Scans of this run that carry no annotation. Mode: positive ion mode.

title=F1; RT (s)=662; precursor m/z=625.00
        mz  abundance
   399.308        100
   443.334         92
   487.360         65
   385.178         63
   355.282         62
   201.047         55
   279.094         55
   531.386         42
   160.076         42
   427.246         38
    98.961         37
   575.413         28
   562.369         27
   256.264         26
   540.354         25
   267.000         25
   368.425         24
   100.076         23
   444.339         22
   400.312         21
   619.437         20
   355.070         19
END

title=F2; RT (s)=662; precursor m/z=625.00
        mz  abundance
   399.307        100
   443.335         85
   279.094         55
   385.178         54
   487.361         52
   201.047         48
   256.264         45
   355.281         40
   160.076         40
   531.387         35
   427.246         35
    98.962         31
   266.999         23
   575.413         23
   562.368         23
   540.355         22
   100.076         21
   400.311         20
   355.070         20
   444.338         19
   619.438         19
   368.424         19
END

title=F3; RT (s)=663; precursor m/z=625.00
        mz  abundance
   399.308        100
   443.334         83
   256.264         66
   201.047         49
   487.361         48
   279.094         46
   385.178         43
   160.076         34
   355.282         30
   427.246         29
   531.386         27
    98.962         26
   400.312         22
   575.412         21
   444.339         19
   267.000         18
   562.370         18
   540.355         17
   368.426         16
   355.070         16
   100.076         16
   257.108         15
END

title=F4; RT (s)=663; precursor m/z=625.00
        mz  abundance
   256.264        100
   399.309         99
   443.335         98
   487.360         51
   279.095         47
   201.047         45
   385.179         43
   160.076         37
   531.387         29
   355.284         24
   427.245         23
   575.414         22
    98.962         22
   444.338         21
   400.313         21
   257.268         18
   540.355         17
   257.108         16
   100.076         15
   562.368         15
   619.439         14
   301.076         13
END

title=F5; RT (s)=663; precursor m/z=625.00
        mz  abundance
   256.264        100
   443.335         89
   399.308         74
   487.361         49
   201.047         34
   279.094         32
   385.179         32
   531.386         27
   160.076         26
   444.338         21
   575.412         19
    98.962         19
   257.267         16
   355.282         15
   619.439         15
   400.312         14
   100.076         14
   488.365         13
   540.354         11
   427.245         11
   257.107         11
   301.076         10
END

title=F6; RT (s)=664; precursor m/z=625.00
        mz  abundance
   256.264        100
   443.334         94
   487.361         58
   399.308         57
   531.387         34
   279.094         33
   385.178         30
   201.047         30
   160.076         25
   575.413         23
   444.338         21
   619.439         18
   257.267         18
    98.962         17
   488.364         14
   355.282         13
   400.312         11
   100.076         11
   540.356         11
   383.185         11
   563.504         10
   591.389         10
END

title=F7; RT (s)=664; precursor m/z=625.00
        mz  abundance
   256.264        100
   443.334        100
   487.361         77
   399.308         50
   531.387         48
   279.094         36
   385.179         34
   201.047         34
   575.412         32
   160.076         28
   619.440         26
   444.338         23
    98.962         18
   488.364         17
   257.268         16
   355.282         15
   100.076         14
   133.087         13
   383.185         12
   518.341         12
   532.390         12
   591.387         11
END

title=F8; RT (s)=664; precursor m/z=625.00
        mz  abundance
   443.334        100
   487.361         90
   256.264         85
   531.387         61
   575.413         47
   399.308         43
   385.178         38
   619.440         38
   279.094         38
   201.047         36
   160.076         28
   444.338         25
   488.365         24
    98.962         20
   532.392         17
   133.087         16
   355.283         16
   518.343         15
   257.268         14
   576.416         14
   100.076         14
   620.444         14
END

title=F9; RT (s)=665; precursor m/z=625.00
        mz  abundance
   487.361        100
   443.334         92
   531.387         76
   256.264         59
   575.413         58
   619.440         48
   279.094         43
   385.178         41
   399.308         38
   201.047         38
   160.076         32
   488.364         23
    98.962         23
   444.337         21
   532.390         18
   576.416         17
   496.330         17
   591.387         17
   133.087         16
   518.344         16
   355.283         15
   383.185         15
END

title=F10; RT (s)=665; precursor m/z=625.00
        mz  abundance
   487.361        100
   443.335         83
   531.387         79
   575.414         68
   619.440         51
   385.179         51
   201.047         49
   279.094         46
   399.308         39
   160.076         36
   256.264         34
    98.962         26
   488.364         26
   496.330         24
   100.076         21
   532.390         19
   444.339         19
   355.283         19
   518.344         18
   591.388         18
   576.416         18
   383.186         17
END

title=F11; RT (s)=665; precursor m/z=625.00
        mz  abundance
   487.361        100
   443.335         91
   531.387         88
   575.413         79
   279.094         70
   201.047         67
   385.178         59
   619.439         54
   160.076         47
   399.308         45
   496.328         35
    98.961         32
   100.076         27
   301.077         26
   518.344         25
   488.364         25
    95.086         24
   355.282         24
   383.186         24
   282.280         24
   256.265         23
   135.117         23
END

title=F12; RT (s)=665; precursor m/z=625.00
        mz  abundance
   443.335        100
   487.361         96
   531.387         82
   279.094         81
   201.047         78
   385.178         70
   575.414         69
   160.076         58
   619.440         53
   496.329         49
   282.279         47
   399.308         46
    95.086         44
   135.117         43
    97.102         40
   100.076         40
   121.102         40
    98.962         36
   355.282         33
   247.242         32
   518.342         32
    83.086         30
END

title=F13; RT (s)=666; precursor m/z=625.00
        mz  abundance
   443.335        100
   279.094         99
   282.280         93
   201.047         91
   487.360         85
    97.102         75
   135.117         73
   385.178         73
   531.387         71
    95.086         70
   160.076         70
   121.101         62
   496.329         59
   247.242         58
   575.413         57
   100.076         53
    83.086         51
    98.962         50
   399.307         49
   109.101         49
   107.086         48
   257.108         47
END

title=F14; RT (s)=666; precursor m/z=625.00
        mz  abundance
   282.280        100
   279.094         78
   201.047         76
   135.118         75
   257.107         71
    97.101         71
   443.335         71
   160.076         69
    95.086         68
   385.179         64
   121.101         62
   247.243         61
   256.100         61
    83.086         60
   487.361         60
   496.329         57
   100.076         54
   107.086         51
   149.133         50
   265.253         49
   109.102         48
    81.070         47
END

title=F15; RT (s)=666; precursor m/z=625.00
        mz  abundance
   257.107        100
   256.100         80
   282.280         58
   160.076         53
   279.094         44
   135.117         43
   201.047         41
    97.102         41
    95.086         41
   121.102         40
   496.329         38
   247.243         37
   443.335         37
   385.178         31
    83.086         30
   107.085         30
   487.361         29
   265.253         29
   149.133         29
   109.102         28
   100.076         28
    81.070         26
END

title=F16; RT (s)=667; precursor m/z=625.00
        mz  abundance
   257.107        100
   256.100         82
   160.076         30
   282.280         24
   279.094         22
   117.058         22
   255.092         20
   496.330         20
   372.150         20
   258.112         20
   201.047         19
   135.117         17
    95.086         17
   121.102         17
    97.102         16
   443.334         16
   247.243         16
   385.178         14
   487.360         13
   100.076         13
    83.086         13
   265.254         12
END

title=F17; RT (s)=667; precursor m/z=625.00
        mz  abundance
   257.107        100
   256.100         81
   255.092         22
   160.076         21
   117.058         20
   258.111         20
   372.150         20
   496.330         13
   279.094         12
   201.047         12
   373.156         12
   282.281         10
   443.335          8
   385.178          8
   496.832          8
    95.086          7
   135.117          7
   487.361          7
   247.243          7
   129.058          6
    97.101          6
   100.077          6
END

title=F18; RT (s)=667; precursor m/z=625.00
        mz  abundance
   257.107        100
   256.100         84
   372.150         21
   255.092         21
   117.058         21
   258.111         19
   160.076         17
   373.155         12
   496.330         11
   279.095         10
   201.047          9
   128.050          6
   129.057          6
   443.334          6
   496.832          5
   385.180          5
   145.053          5
    90.047          5
   282.280          5
   487.361          5
    89.039          5
    98.962          4
END

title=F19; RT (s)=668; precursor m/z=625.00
        mz  abundance
   257.107        100
   256.100         83
   255.092         21
   258.111         20
   372.150         20
   117.058         18
   160.076         14
   373.155         12
   496.329         10
   279.094          8
   201.048          7
   129.058          6
   128.050          5
   496.831          5
   145.052          5
   443.334          5
    90.046          4
    89.039          4
   257.270          4
   487.360          4
   288.126          4
   385.178          4
END

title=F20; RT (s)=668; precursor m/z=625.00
        mz  abundance
   257.107        100
   256.100         82
   372.150         22
   255.092         20
   258.111         19
   117.058         19
   160.076         14
   373.156         12
   496.329         11
   201.047          8
   279.094          7
   129.058          6
   128.050          6
   496.832          6
   145.052          5
   443.334          5
   257.270          4
    89.039          4
    90.046          4
   288.126          4
   102.046          4
   385.178          3
END

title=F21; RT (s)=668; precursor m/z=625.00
        mz  abundance
   257.107        100
   256.100         81
   372.150         21
   255.092         21
   258.111         19
   117.058         19
   160.076         14
   496.329         13
   373.155         12
   201.047          8
   279.094          8
   496.832          6
   128.050          6
   129.057          6
   145.053          5
   443.334          5
    90.047          4
    89.039          4
   257.269          4
   288.126          4
    98.962          4
   267.000          4
END

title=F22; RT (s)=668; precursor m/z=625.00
        mz  abundance
   257.107        100
   256.100         79
   255.092         21
   372.149         21
   117.058         19
   258.111         19
   496.329         18
   160.076         15
   201.048         12
   279.094         11
   373.155         11
   267.000          9
   496.831          9
   355.071          8
   128.051          6
   443.335          6
   145.053          6
   129.057          6
    98.962          5
   487.359          5
   385.179          5
   288.125          4
END

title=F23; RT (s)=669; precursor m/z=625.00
        mz  abundance
   257.107        100
   256.100         83
   496.329         30
   255.092         22
   372.149         20
   160.076         20
   117.058         20
   258.111         20
   266.999         19
   279.094         18
   355.070         18
   201.047         17
   496.831         16
   373.154         12
   443.333         10
    98.962          8
   487.360          8
   399.309          7
   385.178          6
   145.052          6
   356.070          6
   129.058          6
END

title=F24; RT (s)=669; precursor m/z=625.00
        mz  abundance
   257.107        100
   256.100         83
   496.329         72
   267.000         44
   355.070         41
   279.094         40
   201.047         37
   496.830         34
   160.076         34
   117.058         22
   443.333         22
   255.092         22
   258.111         21
   372.149         20
    98.962         19
   487.361         15
   399.308         14
   356.070         12
   497.331         12
   385.177         12
   100.076         12
   373.155         12
END

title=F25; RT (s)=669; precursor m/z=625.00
        mz  abundance
   496.329        100
   257.107         68
   267.000         60
   256.100         56
   355.070         51
   496.831         51
   201.047         49
   279.094         49
   160.076         40
   443.333         30
    98.962         25
   487.360         20
   399.308         19
   497.334         18
   356.071         17
   100.076         17
   255.093         17
   301.075         16
   258.112         16
   563.504         15
   124.088         15
   117.058         14
END

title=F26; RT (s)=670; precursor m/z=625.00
        mz  abundance
   496.329        100
   496.831         50
   279.094         50
   201.047         47
   266.999         42
   355.070         35
   160.076         35
   257.107         33
   443.334         29
    98.962         24
   256.099         23
   487.361         21
   399.308         19
   497.333         18
   100.076         16
   301.075         16
   124.088         14
   385.179         14
   573.473         14
   531.388         14
   563.503         13
   376.319         13
END

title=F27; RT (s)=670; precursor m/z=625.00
        mz  abundance
   496.328        100
   496.831         56
   279.094         47
   201.047         46
   160.076         30
   443.334         29
    98.962         27
   355.070         25
   266.999         24
   257.108         22
   487.361         21
   497.333         20
   100.076         18
   399.307         17
   301.075         15
   563.503         15
   256.100         15
   124.087         13
   385.179         13
   531.387         12
   298.254         12
   573.472         12
END

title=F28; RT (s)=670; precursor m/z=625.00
        mz  abundance
   496.329        100
   496.831         52
   279.094         50
   201.047         46
   160.076         30
   443.334         29
    98.962         24
   487.360         19
   100.077         19
   497.332         18
   301.075         18
   563.505         17
   257.107         16
   399.308         15
   256.099         14
   531.388         12
   573.473         12
   124.087         12
   266.999         11
   298.253         11
   385.179         10
   591.386         10
END

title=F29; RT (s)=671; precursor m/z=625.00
        mz  abundance
   496.328        100
   279.094         52
   201.047         49
   496.830         48
   160.076         32
   443.334         28
    98.962         24
   487.360         21
   497.330         18
   399.307         17
   100.076         17
   301.076         15
   563.503         15
   257.108         15
   124.088         14
   591.389         12
   531.385         12
   280.097         11
   243.093         11
   256.101         10
   310.253         10
   573.471         10
END

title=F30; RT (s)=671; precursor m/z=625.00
        mz  abundance
   496.329        100
   279.093         53
   201.047         49
   496.832         47
   160.076         30
   443.334         25
    98.962         22
   100.076         18
   301.075         17
   487.360         17
   399.307         17
   497.332         16
   563.504         15
   257.106         14
   124.088         13
   342.316         11
   306.280         11
   310.254         10
   591.388         10
   531.385         10
   298.253         10
   256.100         10
END

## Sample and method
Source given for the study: cover crops
Preparation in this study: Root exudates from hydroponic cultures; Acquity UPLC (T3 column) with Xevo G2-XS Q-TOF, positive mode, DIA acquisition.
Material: root exudate
Method: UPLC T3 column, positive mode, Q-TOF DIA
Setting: hydroponic
Data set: CoverCrop RootExudates LCMS/MS DIA
Repository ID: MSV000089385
